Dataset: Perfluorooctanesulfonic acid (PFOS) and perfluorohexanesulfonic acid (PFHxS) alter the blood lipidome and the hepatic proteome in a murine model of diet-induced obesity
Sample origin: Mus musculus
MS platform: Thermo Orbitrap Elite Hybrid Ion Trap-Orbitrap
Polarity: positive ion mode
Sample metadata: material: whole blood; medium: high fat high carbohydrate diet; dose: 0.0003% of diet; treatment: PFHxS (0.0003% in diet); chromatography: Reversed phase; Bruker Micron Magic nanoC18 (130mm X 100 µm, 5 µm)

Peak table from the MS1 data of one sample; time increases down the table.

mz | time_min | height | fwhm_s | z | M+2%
367.070 | 39.09 | 9.3e2 | 56 | - | -
636.422 | 39.09 | 8.3e2 | 26 | - | -
609.394 | 39.09 | 8.0e2 | 30 | - | -
355.334 | 39.12 | 1.7e3 | 108 | - | -
439.125 | 39.12 | 1.7e3 | 73 | - | -
806.568 | 39.12 | 1.5e3 | 250 | - | -
790.621 | 39.12 | 1.4e3 | 188 | - | -
791.475 | 39.12 | 1.0e3 | 26 | - | -
355.354 | 39.12 | 9.5e2 | 15 | - | -
785.164 | 39.12 | 9.0e2 | 28 | - | -
395.352 | 39.12 | 8.6e2 | 67 | - | -
531.386 | 39.12 | 8.4e2 | 40 | - | -
726.163 | 39.12 | 7.6e2 | 32 | - | -
386.969 | 39.12 | 7.3e2 | 10 | - | -
551.503 | 39.12 | 7.3e2 | 16 | - | -
725.555 | 39.12 | 7.3e2 | 14 | - | -
765.155 | 39.15 | 1.0e4 | 255 | - | -
401.021 | 39.15 | 7.8e3 | 299 | - | -
399.251 | 39.15 | 5.6e3 | 10 | - | -
767.152 | 39.15 | 4.5e3 | 258 | - | -
402.988 | 39.15 | 3.8e3 | 64 | - | -
783.166 | 39.15 | 1.5e3 | 117 | - | -
713.106 | 39.15 | 1.4e3 | 147 | 3 | -
354.650 | 39.15 | 1.0e3 | 36 | - | -
608.116 | 39.15 | 9.2e2 | 40 | - | -
589.104 | 39.15 | 8.3e2 | 21 | - | -
599.114 | 39.19 | 5.8e3 | 10 | - | -
713.090 | 39.19 | 1.0e3 | 48 | - | -
507.102 | 39.19 | 9.2e2 | 49 | - | -
355.481 | 39.19 | 8.8e2 | 20 | - | -
365.135 | 39.23 | 4.5e3 | 15 | 1 | -
669.416 | 39.23 | 2.6e3 | 10 | - | -
533.364 | 39.23 | 1.1e3 | 8 | - | -
529.047 | 39.23 | 1.1e3 | 153 | - | -
604.157 | 39.23 | 1.0e3 | 68 | - | -
712.127 | 39.23 | 9.6e2 | 41 | - | -
625.390 | 39.25 | 4.5e3 | 10 | - | -
489.339 | 39.25 | 2.8e3 | 11 | - | -
607.115 | 39.25 | 2.0e3 | 129 | - | -
566.052 | 39.25 | 1.5e3 | 279 | - | -
354.724 | 39.25 | 1.1e3 | 14 | - | -
355.498 | 39.25 | 9.8e2 | 23 | - | -
385.960 | 39.25 | 9.2e2 | 37 | - | -
384.951 | 39.25 | 9.1e2 | 38 | - | -
354.616 | 39.25 | 8.0e2 | 23 | - | -
623.074 | 39.25 | 7.9e2 | 36 | - | -
679.154 | 39.25 | 7.6e2 | 13 | - | -
407.207 | 39.29 | 6.4e3 | 8 | - | -
445.313 | 39.29 | 6.2e3 | 12 | - | -
355.530 | 39.29 | 1.4e3 | 44 | - | -
730.573 | 39.29 | 1.3e3 | 57 | - | -
784.166 | 39.29 | 1.2e3 | 72 | - | -
355.438 | 39.29 | 1.1e3 | 24 | - | -
354.737 | 39.29 | 1.1e3 | 55 | - | -
370.355 | 39.29 | 8.1e2 | 24 | - | -
355.360 | 39.29 | 7.9e2 | 20 | - | -
375.251 | 39.29 | 7.2e2 | 22 | - | -
513.107 | 39.29 | 7.0e2 | 10 | - | -
401.288 | 39.34 | 1.2e4 | 10 | 1 | -
431.069 | 39.34 | 7.3e3 | 83 | - | -
581.364 | 39.34 | 4.3e3 | 12 | 1 | -
354.806 | 39.34 | 1.3e3 | 90 | - | -
355.485 | 39.34 | 1.3e3 | 43 | - | -
383.063 | 39.34 | 1.1e3 | 34 | - | -
463.948 | 39.34 | 1.1e3 | 140 | - | -
531.135 | 39.34 | 8.4e2 | 26 | - | -
559.383 | 39.34 | 7.9e2 | 8 | - | -
607.134 | 39.34 | 7.8e2 | 12 | - | -
357.259 | 39.36 | 5.9e3 | 10 | 1 | -
537.338 | 39.36 | 5.5e3 | 12 | 1 | -
383.128 | 39.36 | 1.8e3 | 14 | - | -
354.677 | 39.36 | 1.1e3 | 48 | - | -
527.159 | 39.36 | 8.3e2 | 46 | - | -
369.049 | 39.36 | 7.2e2 | 14 | - | -
822.563 | 39.36 | 6.8e2 | 19 | - | -
493.313 | 39.39 | 6.7e3 | 10 | - | -
449.287 | 39.42 | 4.8e3 | 12 | 1 | -
405.262 | 39.42 | 4.6e3 | 10 | - | -
404.979 | 39.42 | 3.3e3 | 130 | - | -
396.068 | 39.42 | 1.9e3 | 12 | - | -
355.455 | 39.42 | 1.3e3 | 28 | - | -
355.445 | 39.42 | 9.1e2 | 30 | - | -
741.194 | 39.46 | 6.6e3 | 126 | 1 | 51
361.234 | 39.46 | 1.8e3 | 10 | - | -
355.460 | 39.46 | 1.4e3 | 28 | - | -
354.679 | 39.46 | 1.1e3 | 55 | - | -
520.339 | 39.46 | 1.1e3 | 49 | - | -
395.119 | 39.46 | 1.0e3 | 32 | - | -
355.388 | 39.46 | 9.5e2 | 22 | - | -
846.547 | 39.46 | 6.8e2 | 17 | - | -
373.044 | 39.53 | 9.6e2 | 92 | - | -
354.751 | 39.53 | 9.4e2 | 26 | - | -
383.204 | 39.59 | 7.5e3 | 14 | - | -
478.997 | 39.59 | 1.9e3 | 256 | - | -
515.086 | 39.59 | 1.1e3 | 42 | - | -
354.815 | 39.59 | 8.8e2 | 26 | - | -
367.992 | 39.63 | 9.0e3 | 180 | - | -
531.117 | 39.63 | 5.1e3 | 253 | - | -
784.582 | 39.63 | 4.3e3 | 23 | - | -
621.076 | 39.63 | 2.0e3 | 289 | - | -
